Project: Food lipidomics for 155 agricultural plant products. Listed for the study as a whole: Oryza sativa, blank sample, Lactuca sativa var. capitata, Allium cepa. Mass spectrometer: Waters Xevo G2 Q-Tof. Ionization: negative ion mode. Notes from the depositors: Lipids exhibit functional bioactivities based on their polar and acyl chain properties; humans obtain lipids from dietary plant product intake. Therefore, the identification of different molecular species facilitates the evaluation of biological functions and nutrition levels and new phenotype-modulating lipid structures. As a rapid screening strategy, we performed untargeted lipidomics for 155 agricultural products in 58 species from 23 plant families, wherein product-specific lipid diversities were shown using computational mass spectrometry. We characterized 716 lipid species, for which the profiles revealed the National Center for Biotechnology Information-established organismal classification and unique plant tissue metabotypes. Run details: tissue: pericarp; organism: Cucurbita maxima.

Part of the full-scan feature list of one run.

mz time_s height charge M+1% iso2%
195.8111 312 1.2e3 - - -
1003.5617 312 7.7e2 - - -
1006.5535 312 7.6e2 - - -
938.7941 314 1.9e3 - - -
180.8408 314 1.9e3 - - -
957.5307 314 1.8e3 1 35 -
1081.4049 314 1.2e3 1 103 -
992.5291 314 7.9e2 - - -
954.5290 315 1.3e4 1 76 37
888.6814 315 1.1e4 1 54 15
905.6716 315 7.4e3 1 47 12
842.6782 315 4.5e3 1 46 -
1022.5448 315 2.7e3 1 46 -
176.8435 315 2.1e3 - - -
978.5516 315 1.7e3 - - -
878.6556 317 5.7e3 1 77 59
178.8413 317 3.6e3 - - -
796.5894 317 1.4e3 1 69 -
1020.5315 317 1.0e3 - - -
940.6452 319 1.1e3 - - -
879.6476 321 7.6e2 - - -
939.5464 321 2.2e3 - - -
671.4663 322 1.1e3 - - -
997.5535 322 7.6e2 - - -
772.5867 322 8.5e2 - - -
691.4387 322 9.0e2 - - -
872.6799 323 9.1e2 - - -
924.6414 323 9.0e2 - - -
693.4545 323 8.8e2 1 44 -
601.4899 324 2.0e3 1 45 -
870.6717 324 4.2e3 1 51 -
887.6695 324 1.6e3 1 56 -
767.6196 324 7.9e2 - - -
860.6438 324 3.4e3 1 51 48
861.6411 324 2.2e3 1 76 26
887.6590 324 1.4e3 1 60 -
702.5882 324 8.5e2 1 26 -
923.6331 324 8.1e2 1 50 -
682.6052 325 8.3e2 - - -
824.6690 325 8.1e2 1 68 -
573.4551 326 1.2e4 1 37 10
765.6272 326 1.1e3 - - -
527.4095 327 1.5e3 - - -
528.4155 328 9.0e2 - - -
810.6096 328 4.0e3 1 61 22
856.6930 328 1.2e3 - - -
954.6582 328 1.2e3 - - -
109.0402 328 1.1e3 - - -
995.5734 328 7.7e2 - - -
902.6985 329 3.8e3 1 47 16
892.6698 329 2.9e3 1 52 46
869.6223 329 1.1e3 - - -
879.6419 329 3.3e3 1 55 20
810.6038 329 2.7e3 - - -
919.6909 329 1.7e3 1 43 -
857.6980 329 8.5e2 - - -
927.5076 330 1.8e3 - - -
800.6165 330 7.9e2 - - -
976.5654 331 1.7e3 1 66 -
988.5581 331 8.6e2 - - -
937.5389 332 4.1e4 1 73 42
798.6047 332 3.9e3 - - -
954.5341 332 2.5e3 1 71 48
1423.9830 332 2.1e3 1 86 76
929.5121 332 1.6e3 - - -
975.5643 332 1.2e3 1 87 89
951.5547 332 1.0e3 1 59 -
978.5489 332 9.6e2 - - -
671.4573 332 8.7e2 - - -
957.5276 332 8.0e2 - - -
531.4447 333 2.3e4 1 36 8
195.8132 333 1.0e3 - - -
991.5108 333 9.8e2 - - -
615.4849 335 8.4e2 - - -
881.6556 337 7.3e3 1 74 19
629.5170 337 1.1e3 1 31 -
1053.7327 338 2.2e3 1 86 -
871.6265 339 2.0e3 1 66 41
713.6100 339 1.8e3 - - -
686.5910 339 1.2e3 - - -
718.5982 339 1.2e3 - - -
884.6850 340 1.1e3 1 38 -
696.6172 340 3.0e3 1 46 15
743.6166 340 1.7e3 - - -
716.5992 340 2.2e3 - - -
874.6515 340 8.4e2 - - -
726.6303 341 2.3e3 1 56 -
680.6226 341 1.1e3 1 59 -
109.0401 341 1.6e3 - - -
1025.7373 341 1.4e3 1 62 -
691.4400 341 1.1e3 - - -
671.4633 341 1.0e3 - - -
176.8439 342 1.6e3 - - -
322.7160 342 8.2e2 - - -
521.5002 343 1.3e3 - - -
824.6220 343 4.3e3 - - -
916.7135 344 5.0e3 1 67 -
906.6878 344 3.7e3 1 64 68
933.7061 344 1.9e3 1 51 28
969.6870 344 1.1e3 - - -
954.7286 344 8.4e2 - - -
825.6270 345 2.4e3 1 27 16
870.7101 345 1.7e3 1 74 -
968.6770 345 1.5e3 - - -
180.8377 345 1.2e3 - - -
909.6767 345 9.2e2 - - -
812.6222 346 6.5e3 1 60 -
871.6257 347 1.1e3 - - -
545.4615 348 2.3e3 1 32 -
671.4652 348 8.3e2 - - -
881.6560 348 4.1e3 1 52 -
801.6298 348 1.5e3 - - -
698.6347 350 1.5e3 - - -
691.4381 350 1.0e3 - - -
858.6562 350 1.2e3 - - -
800.6243 350 3.4e3 1 55 -
670.4558 350 7.5e2 - - -
857.6544 351 1.9e3 - - -
802.6096 351 1.1e3 - - -
718.6142 351 1.0e3 1 74 -
669.4537 352 1.8e3 - - -
937.5444 352 8.9e2 - - -
1055.7515 352 1.2e3 1 49 31
1027.7429 353 1.3e3 - - -
888.6856 353 8.1e2 - - -
898.7084 353 7.9e2 1 83 -
730.6278 353 8.3e2 - - -
700.6053 354 2.4e3 1 54 -
727.6268 354 1.9e3 1 62 20
693.4557 354 8.0e2 - - -
710.6347 354 6.1e3 1 55 16
874.6344 354 1.3e3 - - -
780.6158 354 8.7e2 - - -
874.6521 354 1.3e3 - - -
691.4347 355 9.1e2 - - -
883.6725 356 7.4e3 1 54 26
1027.7539 356 1.5e3 1 81 -
602.4926 356 1.3e3 1 31 -
195.8121 356 9.4e2 - - -
875.6439 356 7.9e2 - - -
601.4888 357 1.8e3 - - -
197.8105 357 9.7e2 - - -
838.6376 358 2.1e3 1 60 20
556.4495 359 1.6e3 - - -
845.6543 359 8.2e2 1 66 -
826.6391 359 5.6e3 1 58 19
555.4458 360 4.0e3 - - -
671.4634 360 8.5e2 - - -
847.6286 360 1.8e3 - - -
585.4909 360 1.2e3 - - -
857.6568 361 7.2e3 1 59 -
849.6331 361 1.2e3 1 35 -
643.5088 363 1.1e3 - - -
848.6307 363 1.0e3 - - -
559.4770 363 4.0e4 1 38 11
869.5658 364 3.3e3 1 64 29
712.6511 364 2.4e3 1 57 -
814.6412 365 3.1e3 1 51 -
702.6171 365 1.5e3 1 40 -
729.6390 365 1.0e3 1 42 21
764.6129 367 1.4e3 - - -
883.6656 367 1.4e3 1 49 23
1003.7481 368 7.1e3 1 73 25
714.6239 368 1.1e3 - - -
724.6449 369 2.0e3 1 55 -
765.6096 369 8.6e2 - - -
859.6687 370 1.4e4 1 58 26
849.6366 370 2.7e3 1 58 50
876.6586 370 1.1e3 - - -
1029.7639 372 1.9e3 1 71 -
852.6443 372 1.0e3 - - -
693.4514 372 9.8e2 - - -
875.6484 374 1.3e3 - - -
691.4363 374 1.2e3 - - -
885.6823 374 4.9e3 - - -
875.6571 374 1.3e3 - - -
869.5613 374 9.0e2 - - -
887.6920 374 8.7e2 - - -
877.6557 375 8.6e2 - - -
886.6873 375 2.8e3 - - -
841.6535 375 2.3e3 - - -
840.6486 376 3.8e3 - - -
852.6563 377 8.3e2 - - -
842.6531 377 7.5e2 - - -
573.4895 378 1.7e3 1 47 -
693.4438 379 8.0e2 - - -
828.6503 379 3.7e3 - - -
671.4670 379 1.2e3 - - -
726.6601 379 1.1e3 1 31 -
829.6529 380 2.4e3 1 39 -
1007.7722 383 1.3e3 1 30 -
829.6622 383 8.9e2 - - -
109.0409 384 1.1e3 - - -
738.6610 384 1.1e3 - - -
1005.7644 384 5.7e3 1 65 -
1103.7261 385 8.0e2 - - -
629.5176 386 2.7e3 1 48 10
886.6822 388 7.9e2 - - -
691.4380 388 1.2e3 - - -
885.6807 389 8.1e2 - - -
1032.7900 389 1.3e3 - - -
854.6664 390 1.7e3 1 63 -
197.8082 390 1.0e3 - - -
614.5248 390 8.4e2 - - -
613.5222 391 1.1e3 - - -
195.8093 391 9.9e2 - - -
1031.7815 391 1.2e3 - - -
650.5033 392 2.9e3 1 64 11
671.5348 392 2.9e3 - - -
623.4857 392 1.2e3 1 39 39
685.4741 392 1.1e3 - - -
625.4704 392 8.2e2 - - -
587.5063 393 4.9e4 1 44 10
180.8407 393 1.3e3 - - -
178.8423 394 2.8e3 - - -
176.8432 394 2.1e3 - - -
842.6676 394 1.4e3 1 66 -
671.4594 394 8.5e2 - - -
672.5392 394 1.1e3 - - -
888.6992 396 1.0e3 - - -
888.7058 396 1.2e3 1 40 -
109.0411 398 8.9e2 - - -
1443.9322 400 9.1e2 - - -
1444.9417 400 1.3e3 - - -
109.0384 400 1.1e3 - - -
693.4527 400 9.3e2 - - -
1007.7833 401 2.2e3 1 74 -
691.4367 403 9.0e2 - - -
671.4668 403 1.4e3 - - -
1443.9374 403 8.4e2 - - -
601.5219 407 2.2e3 1 44 -
670.4573 407 1.2e3 - - -
1033.8000 407 7.8e2 1 62 -
857.6930 409 7.5e2 - - -
669.4516 409 2.6e3 1 36 -
479.4849 409 4.3e3 1 36 -
197.8089 409 1.1e3 - - -
856.6778 409 9.0e2 - - -
195.8107 411 9.3e2 - - -
863.6242 412 2.2e3 1 33 19
1446.9640 412 1.0e3 - - -
862.6208 413 2.8e3 - - -
670.4622 413 9.1e2 - - -
109.0407 414 1.0e3 - - -
691.4425 414 9.2e2 - - -
1445.9585 415 1.1e3 - - -
322.7163 415 9.3e2 - - -
180.8409 417 1.2e3 - - -
671.4557 417 8.8e2 - - -
670.4605 418 8.7e2 - - -
615.5386 422 1.4e4 1 42 16
678.5317 422 9.7e2 - - -
699.5657 422 8.3e2 - - -
493.5066 425 8.2e2 - - -
794.6267 425 9.5e2 - - -
785.6105 426 1.1e3 - - -
795.6342 426 2.5e3 1 67 -
691.4378 427 1.3e3 - - -
785.6035 427 1.8e3 - - -
195.8125 427 1.0e3 - - -
669.4535 428 2.7e3 - - -
786.6132 428 1.4e3 - - -
671.4714 428 2.2e3 - - -
197.8082 429 9.2e2 - - -
691.4352 430 1.5e3 - - -
671.4680 434 1.4e3 - - -
693.4530 435 1.3e3 - - -
180.8404 437 1.1e3 - - -
195.8125 438 1.1e3 - - -
197.8099 440 1.3e3 - - -
507.5185 440 4.6e3 1 41 7
195.8151 440 9.6e2 - - -
671.4669 440 1.3e3 - - -
671.4669 446 1.4e3 - - -
109.0413 448 8.9e2 - - -
197.8065 449 8.0e2 - - -
197.8094 450 9.2e2 - - -
673.4705 450 7.6e2 - - -
943.7696 451 9.1e2 - - -
180.8418 452 1.1e3 - - -
693.4546 453 9.9e2 - - -
691.4413 455 1.1e3 - - -
195.8122 455 1.1e3 - - -
197.8087 456 1.0e3 - - -
176.8436 456 1.5e3 - - -
671.4705 457 1.5e3 - - -
691.4365 457 1.1e3 - - -
670.4649 460 9.3e2 - - -
693.4648 461 8.1e2 - - -
693.4568 462 8.5e2 - - -
671.4653 463 1.5e3 - - -
109.0406 464 1.5e3 - - -
180.8396 465 1.1e3 - - -
693.4449 466 8.1e2 - - -
195.8134 467 7.6e2 - - -
749.6201 469 3.8e3 1 41 -
748.6202 470 8.0e3 1 50 19
176.8423 470 1.2e3 - - -
176.8449 472 1.4e3 - - -
195.8126 474 7.8e2 - - -
691.4335 474 1.1e3 - - -
971.8039 475 7.5e2 - - -
693.4537 476 1.1e3 1 36 -
691.4392 477 1.1e3 1 55 -
972.8113 477 7.9e2 - - -
671.4690 478 1.4e3 - - -
670.4561 478 9.1e2 - - -
767.4111 478 8.4e2 - - -
671.4604 479 1.1e3 - - -
176.8436 482 1.3e3 - - -
670.4539 484 1.2e3 - - -
180.8421 484 1.3e3 - - -
176.8465 485 1.2e3 - - -
671.4621 486 1.2e3 - - -
176.8429 486 1.6e3 - - -
671.4681 487 1.2e3 - - -
732.4513 488 8.6e2 - - -
109.0428 488 9.6e2 - - -
691.4300 489 9.2e2 - - -
670.4649 490 8.0e2 - - -
109.0412 491 8.8e2 - - -
693.4510 491 1.2e3 - - -
670.4541 491 1.1e3 - - -
695.4701 491 7.6e2 1 68 -
671.4654 492 1.3e3 - - -
672.4766 493 7.6e2 - - -
176.8454 495 1.4e3 - - -
195.8140 496 1.0e3 - - -
691.4376 498 1.3e3 - - -
180.8407 498 1.1e3 - - -
695.4664 501 8.1e2 - - -
176.8433 503 1.6e3 - - -
109.0416 503 1.0e3 - - -
693.4522 504 9.2e2 - - -
176.8465 506 1.3e3 - - -
671.4652 507 1.3e3 - - -
695.4623 508 7.6e2 - - -
197.8101 509 8.4e2 - - -
670.4545 509 1.0e3 - - -
697.4823 509 7.9e2 - - -
691.4334 510 9.9e2 - - -
669.4523 512 2.7e3 - - -
195.8114 512 1.0e3 - - -
176.8449 516 1.7e3 - - -
197.8056 517 1.1e3 - - -
693.4543 517 8.2e2 - - -
109.0413 518 1.1e3 - - -
691.4343 520 1.2e3 - - -
197.8104 521 8.0e2 - - -
693.4469 523 9.3e2 - - -
691.4400 523 8.0e2 - - -
670.4662 524 9.0e2 - - -
671.4665 524 1.5e3 - - -
691.4372 526 8.5e2 - - -
176.8446 527 1.6e3 - - -
670.4556 527 1.1e3 - - -
693.4514 529 9.8e2 - - -
695.4690 529 7.8e2 - - -
197.8092 532 8.9e2 - - -
176.8452 533 1.3e3 - - -
180.8411 533 1.2e3 - - -
691.4383 534 1.0e3 - - -
672.4679 541 7.7e2 1 35 -
693.4482 541 1.1e3 - - -
671.4727 542 9.7e2 - - -
693.4560 544 1.1e3 - - -
673.4865 545 9.9e2 - - -
695.4608 546 7.6e2 - - -
691.4356 546 9.5e2 1 42 -
670.4532 546 1.3e3 - - -
176.8446 546 2.3e3 - - -
109.0416 547 1.7e3 - - -
671.4658 550 1.7e3 - - -
197.8082 550 8.0e2 - - -
974.8175 551 7.9e2 - - -
697.4865 551 8.2e2 - - -
671.4568 552 1.2e3 - - -
974.8084 553 9.0e2 - - -
975.8266 555 7.9e2 - - -
180.8417 555 1.3e3 - - -
691.4400 558 1.0e3 1 42 -
670.4504 559 7.8e2 - - -
109.0386 559 7.7e2 - - -
671.4678 563 1.6e3 - - -
180.8398 564 1.4e3 - - -
697.4767 565 8.7e2 1 40 -
109.0428 568 9.8e2 - - -
693.4561 571 1.0e3 - - -
670.4549 571 1.1e3 - - -
669.4534 576 2.4e3 1 50 -
197.8086 577 8.1e2 - - -
693.4510 577 9.0e2 - - -
691.4377 579 9.9e2 - - -
671.4693 581 1.2e3 - - -
322.7161 584 7.6e2 - - -
693.4531 588 1.0e3 - - -
691.4458 589 9.3e2 - - -
109.0414 590 1.4e3 - - -
670.4616 590 8.9e2 - - -
691.4371 591 8.1e2 - - -
